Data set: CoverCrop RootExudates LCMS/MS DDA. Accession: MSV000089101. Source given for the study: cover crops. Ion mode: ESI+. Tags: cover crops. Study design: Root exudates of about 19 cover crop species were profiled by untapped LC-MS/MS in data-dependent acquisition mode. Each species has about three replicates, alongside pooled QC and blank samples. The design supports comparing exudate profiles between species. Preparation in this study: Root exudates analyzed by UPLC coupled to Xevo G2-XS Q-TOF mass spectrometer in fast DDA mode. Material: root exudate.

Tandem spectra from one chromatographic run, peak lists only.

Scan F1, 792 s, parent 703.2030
355.0696:100 356.0754:62 372.1038:60 431.0889:49 429.0927:43 430.0914:42 371.1014:40 341.0194:36 223.0654:35 357.0659:32 297.0835:28 445.1203:25 224.0664:22 447.1252:22 282.0627:21 373.1023:19 223.0793:18 281.0541:16

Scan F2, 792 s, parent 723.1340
676.4110:100 605.2907:47 648.5012:43 596.2950:40 337.2547:38 454.3184:37 107.9689:33 631.4012:33 636.4317:33 284.0108:32 550.4492:32 661.4842:30

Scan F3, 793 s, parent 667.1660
341.0213:100 429.0935:66 221.0882:37 355.0736:34 430.0890:19 342.0276:16 74.0532:15 207.0293:15 341.0011:13 267.9970:13 501.4221:12 342.0100:11 489.0732:8 548.3638:8 415.0298:6 626.3042:6 340.9849:6 341.1079:6

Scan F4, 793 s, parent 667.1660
341.0190:100 429.0870:75 355.0737:23 147.0746:22 207.0352:19 342.0173:18 267.0020:14 221.0852:14 281.0601:12 430.1036:11 356.0893:10 147.0590:9 355.0917:9 207.0215:8 430.0894:7 243.1040:6 327.9783:6 522.7898:5

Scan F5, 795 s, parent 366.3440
284.2954:100 285.2976:14 285.3091:5

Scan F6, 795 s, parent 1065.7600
880.6023:100 319.2055:69 773.5178:50 795.5498:50

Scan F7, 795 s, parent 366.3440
284.2955:100 285.2991:13

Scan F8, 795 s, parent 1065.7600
410.3551:100 439.2359:40 669.4910:36 1022.7599:36 830.6463:34 1049.0764:31

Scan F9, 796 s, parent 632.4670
267.1840:100 571.4254:96 587.4361:88 460.3810:81 184.1377:77 572.5208:77 574.3293:77 586.3384:77 253.8132:73 378.3660:73 399.9396:69 488.0356:69

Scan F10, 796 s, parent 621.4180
433.3339:100 358.9798:49 211.9213:47 413.2311:47 577.0773:45 177.0956:38 208.1349:38 517.8702:38 610.7744:38 269.2469:36 271.1200:36 324.1390:34 449.2791:34 557.3962:34

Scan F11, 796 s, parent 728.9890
728.9941:100 483.3076:7 607.3798:7 254.1409:6 375.1808:5 281.1373:4 385.1517:4 687.3317:4 573.3198:4 117.0930:4 305.1323:4 470.3779:3 566.4184:3 589.4827:3 109.0771:3 561.2955:3 632.9118:3 213.1059:3

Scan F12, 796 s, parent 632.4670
617.4551:100 233.1651:67 389.2068:62 516.2328:62 492.3021:56 260.1058:54 341.1077:51 460.4503:51 572.4874:51 616.3035:51 212.0977:49 366.3799:49 614.4485:49 211.1046:46 404.1814:46 573.3560:46

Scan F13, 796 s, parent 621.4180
299.1259:100 397.2767:67 391.3695:63 585.4707:60 505.3594:58 315.1965:56 575.3276:54 580.9499:44 237.1080:42 477.3077:40 368.3156:38

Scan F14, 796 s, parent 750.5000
501.4779:100 715.5363:80 456.3243:70 460.8766:70 663.4503:67 539.2614:52 505.7526:50 676.3828:50 239.1493:45 301.0710:45 495.3307:45

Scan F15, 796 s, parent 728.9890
728.9943:100 408.2588:14 223.0876:13 372.3986:12 677.5286:6 699.2468:6 577.4226:6 411.2806:5 707.7984:5 715.1586:5 615.3734:4 265.1884:4 401.0854:4 468.0114:4 497.3909:4 573.4308:4 715.7578:4

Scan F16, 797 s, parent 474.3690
457.2508:100 447.2706:38 221.9902:29 446.2413:23 433.3805:22 129.0553:21 358.9935:21 433.2609:21 302.0990:20 204.9911:18 250.1384:17 149.1259:16 211.0917:16 125.1317:16 215.0888:16 415.1969:16 439.2828:16

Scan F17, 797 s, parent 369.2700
287.2988:100 165.9806:80 241.1063:75 325.3320:68 310.1023:64 173.1669:61 100.1141:59 137.0563:59 212.1412:59 166.9886:57 107.9682:55 277.1812:55 208.1131:50 199.9720:48 109.0985:45 137.1398:45 194.0359:45 200.9579:43

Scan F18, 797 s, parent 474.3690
339.1698:100 439.4030:100 218.1024:90 446.8865:83 377.1166:67 447.2792:63 391.4201:60 392.9571:60

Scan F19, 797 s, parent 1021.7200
660.1712:100 283.1073:72 407.3262:67 770.4062:50 1010.7332:48 664.4328:46 959.0242:46 735.1551:41 922.8855:39 956.4004:39

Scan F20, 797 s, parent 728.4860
728.4934:100 222.9813:7 453.1923:3 643.5644:3 689.4394:2 336.2906:2 649.1221:2 118.0987:2 171.1049:2 373.3165:2 285.1490:2 351.1930:2 356.9736:2 458.3386:2 285.2765:1 156.1040:1 470.8271:1 569.4662:1

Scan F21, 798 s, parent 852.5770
852.5726:100 225.0513:15 223.0771:15 281.0562:14 224.0724:13 356.0860:11 355.0652:10 423.3704:7 795.5729:7 356.0699:7 430.0833:6 207.0075:5 373.1045:5 427.4046:5 223.0634:5 297.0873:5 337.2609:5 429.0791:5

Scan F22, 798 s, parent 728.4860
728.4946:100 553.8456:3 136.9214:2 688.4482:2 692.5651:2 415.1680:2 518.3951:2 682.3325:2 89.0579:2 688.0802:2 107.0486:2 175.1416:2 485.2316:2 713.1188:2 160.1441:2 177.1116:2 183.1340:2 553.3292:2

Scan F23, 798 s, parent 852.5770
852.5755:100 371.1097:19 445.1279:10 736.9390:8 297.0880:7 846.9882:6 223.0721:6 432.2214:5 299.0605:5 519.4302:5 273.9276:4 281.0549:4 372.1839:4 519.1335:4 583.2338:4 266.9956:3 281.0378:3 296.9435:3

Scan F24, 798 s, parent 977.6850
977.6838:100 695.3619:2 671.0228:2 814.7054:1 782.7488:1

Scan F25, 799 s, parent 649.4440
568.9973:100 591.3923:83 274.9835:73 394.2489:73 636.0759:68 414.2914:59 428.0639:59 237.0163:51 248.2023:46 379.2780:46 300.1415:44 341.3148:44

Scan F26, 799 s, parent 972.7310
972.7341:100 227.2022:48 918.1574:12 933.9183:6 955.6885:5 611.5746:5 965.6413:5 699.4968:5 359.2766:4 421.3098:3 794.9015:3 228.2055:3 259.1541:3 402.1084:3 527.3831:3

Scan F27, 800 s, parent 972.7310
972.7335:100 227.2034:28 436.8639:5 891.9338:5 233.1829:4 479.1861:4 480.8944:3 888.6954:3 528.7763:3 790.6350:3 227.1528:3 886.4484:2

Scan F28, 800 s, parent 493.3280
327.2563:100 328.2655:34 349.2442:9 74.1001:8 57.0710:7 350.2444:6 331.0850:6 349.2296:4 105.0810:4 244.0809:4 109.0970:4 69.0659:3 203.0306:3 281.1938:3 82.9437:3 171.0497:3 328.2417:3 210.1445:3

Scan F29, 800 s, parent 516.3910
145.1130:100 447.3875:65 218.1634:51 327.2427:49 262.2290:43 231.1692:40 164.9177:38 476.3021:35 313.2852:33 476.4038:33 499.4540:33 499.6095:33 475.4263:29

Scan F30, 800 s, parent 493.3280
327.2552:100 328.2590:24 349.2341:14 332.2458:3 387.3894:3 394.3689:2 172.0532:2

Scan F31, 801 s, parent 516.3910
475.3545:100 139.0765:38 455.2326:35 504.8361:35 349.1771:33 341.0593:32 337.9884:31 149.0710:26 197.9797:25 327.2430:25 387.1573:25

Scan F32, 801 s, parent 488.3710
327.2560:100 488.3660:51 328.2503:13 328.2616:10 127.1156:7 57.0771:6 449.3160:4 57.0694:4 99.1174:3 355.1995:2 472.4574:2 99.1234:2 98.0642:2 193.0091:2 376.2070:2 402.9894:2

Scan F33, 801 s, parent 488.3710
327.2542:100 488.3768:23 328.2643:17 328.2476:7 57.0708:7 99.1159:5 443.3091:3 127.1234:3 286.9464:2 448.3899:2 470.4866:2 448.3400:2

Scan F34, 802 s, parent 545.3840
510.2015:100 289.2601:30 318.2355:29 537.0765:24 113.1099:22 325.1421:21 428.3488:21 119.0866:19 313.1631:19

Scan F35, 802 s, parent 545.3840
199.0600:100 437.4930:64 422.1472:51 500.3039:45 129.0557:40 454.2680:39 151.0985:30 499.2369:28 511.3894:27

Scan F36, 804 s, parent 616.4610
327.2576:100 327.2375:15 328.2495:10 328.2646:8 473.3347:7 129.0627:5 470.8901:5 255.2045:5 484.3073:5 345.2650:4 485.4370:4 183.1760:4 278.2156:4 525.4609:4 95.0534:4 129.0549:4 399.2736:4 580.4496:4

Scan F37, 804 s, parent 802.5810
802.5691:100 402.9962:15 718.5175:11 564.3494:7 431.1564:6 175.1301:6 303.1201:6 275.1646:6 165.0914:5 356.0684:5

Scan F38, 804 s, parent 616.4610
327.2487:100 109.1045:21 511.4171:19 573.4951:18 328.2498:14 129.0536:13 510.9551:13 329.1606:12 257.1892:8 328.2665:8 581.4670:8 485.5658:7 187.0888:6 291.1849:6 402.2370:6 599.4069:6 399.2778:6 439.3779:6

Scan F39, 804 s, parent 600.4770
582.4766:100 459.2932:75 328.2653:71 572.3078:48 370.2773:44 447.6723:38 201.1192:37 335.3236:35 202.1127:33 327.2684:33 175.1036:32 177.1073:32 152.0683:30 173.1430:30 133.0860:29 323.1914:29

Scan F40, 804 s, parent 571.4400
221.1498:100 210.1889:87 329.2148:53 372.2344:53 553.5222:52 136.0572:48 341.0034:48 311.2636:44 347.1873:40 416.2700:40 191.1713:39 203.1783:39 422.2271:35 253.2460:34 107.0793:32 477.7498:31 537.4363:31 83.0846:29

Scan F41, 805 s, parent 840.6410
840.6477:100 227.2002:93 228.2017:6 283.1966:5 523.3500:4 609.3738:3 493.5889:3 359.2914:3 394.8158:3 756.5212:3 800.9713:3 253.2136:3 732.5311:3 228.2200:2

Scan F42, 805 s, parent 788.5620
211.0944:100 477.2881:77 743.5442:77 746.8029:72 334.1961:69 322.2419:64 96.0901:59 589.6396:59 416.1655:54 428.3067:54 233.1748:51 117.0899:46 293.2084:46 621.4324:46 721.3035:46 747.2901:46 781.0461:46

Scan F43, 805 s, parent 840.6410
840.6415:100 227.1994:69 227.2114:19 271.2356:7 402.3163:5 228.2138:4 565.4734:3 360.2986:2 610.7214:2 227.1624:2 823.8696:2 321.3048:2 824.7048:2 228.2033:2 823.5822:2 381.0865:2 612.2078:1 796.5186:1

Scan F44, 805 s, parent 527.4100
298.1506:100 350.8008:72 269.0977:69 126.0908:54 329.2195:46

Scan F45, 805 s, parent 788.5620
153.1342:100 74.0550:95 439.3956:92 378.2271:60 550.5349:55 281.2433:50 696.4843:47 278.1711:45 451.2495:45

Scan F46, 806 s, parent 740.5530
660.1456:100 658.3334:48 147.0629:44 722.6185:44 466.3481:41 371.0688:39 463.2910:39 521.3652:39 658.9805:37 214.1534:33 441.3000:33 714.4334:33 722.3810:33

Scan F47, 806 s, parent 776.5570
776.5652:100 738.1838:6 429.3078:4 591.3536:4 539.4620:4 175.1292:4 688.4195:3 461.2734:2 59.0503:2 367.1022:2 723.5026:2 732.4664:2 529.3294:2

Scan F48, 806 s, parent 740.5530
475.3480:100 304.2208:76 207.1652:73 184.1852:69 508.3493:57 99.0785:51 722.5316:51 165.1228:49 692.4646:47 225.0759:45 658.9844:43 262.1884:41 397.2377:41 696.4265:41 148.1222:35 315.8550:35 439.3081:35 491.3401:35

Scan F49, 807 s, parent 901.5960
901.5878:100 227.2462:6 633.0919:4 763.7743:3 884.5420:3 309.2736:3 437.3408:3 883.8835:3 437.7820:3 233.1814:2 564.3673:2 632.3907:2 664.4285:2 674.8326:2 818.5576:2

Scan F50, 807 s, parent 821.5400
821.5384:100 157.1053:14 495.3018:4 495.1730:3 715.2635:3 494.2574:3 135.1133:2 393.2034:2 653.4227:2 198.2232:2 227.2019:2 793.6340:2

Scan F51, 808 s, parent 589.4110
589.4163:100 210.0972:23 283.2725:18 287.1559:16 323.1811:15 554.4741:15 380.2515:12 553.4863:11 526.3881:10 133.0884:8 421.1389:8 191.0686:8 263.1124:8 163.1200:7 273.2307:7 334.2571:7 241.2121:7 506.9665:7

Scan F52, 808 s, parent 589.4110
203.1853:100 447.3606:44 369.2818:39 286.2201:36 572.5267:35 320.1865:29 157.1042:27 271.1777:26 407.1215:24 166.0933:21 225.1495:21 300.1430:21 316.2260:19

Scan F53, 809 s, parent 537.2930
467.2355:100 397.1585:39 372.2495:14 398.1449:12 367.1379:10 299.0924:7 397.1825:7 413.8377:7 369.9556:6 282.2960:6 190.1527:6 336.2050:6 372.1739:6 468.2177:6 274.2617:5 319.2970:5 437.3291:5 519.2321:5

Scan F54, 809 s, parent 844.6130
844.6121:100 299.1876:13 576.2739:9 527.3500:9 355.3193:7 800.5820:7 804.4352:7 479.4193:7 820.5571:7 255.1588:6 803.9658:6

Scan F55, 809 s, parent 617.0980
480.3930:100 331.9475:88 111.0430:85 494.9125:73 171.0646:69 271.8917:69 309.2407:69 327.2476:69

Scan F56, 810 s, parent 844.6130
844.6184:100 233.1917:12 527.3581:10 277.1484:8 327.2599:7 210.1806:6 527.3411:6 758.5275:6 800.6335:6 389.1669:5 612.3863:5 526.5071:5 687.4099:5 223.1646:5 763.9187:5

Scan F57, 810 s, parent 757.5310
757.5361:100 742.5091:2 577.6415:2 685.4698:2 297.2132:2 494.9598:1 445.3058:1 728.4462:1 207.1169:1 740.5549:1 487.2330:1 415.0309:1 731.4555:1 489.3096:1 730.3847:1 739.7994:1 556.1418:1 372.1680:1

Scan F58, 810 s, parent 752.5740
227.2025:100 752.5758:18 227.2156:16 228.2045:7 228.2205:4 242.1918:3 229.2119:2 353.9540:2 95.0864:2

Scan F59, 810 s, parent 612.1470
281.0533:100 355.0708:46 223.0657:37 298.0847:13 282.0571:10 298.1051:9 297.0875:9 372.1054:8 265.0231:6 207.0336:6 356.0684:6 372.2350:4 498.3899:4 283.0612:3 455.3790:3 190.7982:3 224.0625:3 239.0800:3

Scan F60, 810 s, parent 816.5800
527.3631:100 327.2567:76 528.3641:29 327.2374:22 816.5716:14 658.1367:12 328.2528:9 799.6067:8 327.2787:7 655.4227:7 183.1753:7 202.1142:6 308.2913:6 772.5843:6 401.2197:5 799.4846:5 201.1096:5 369.3217:5
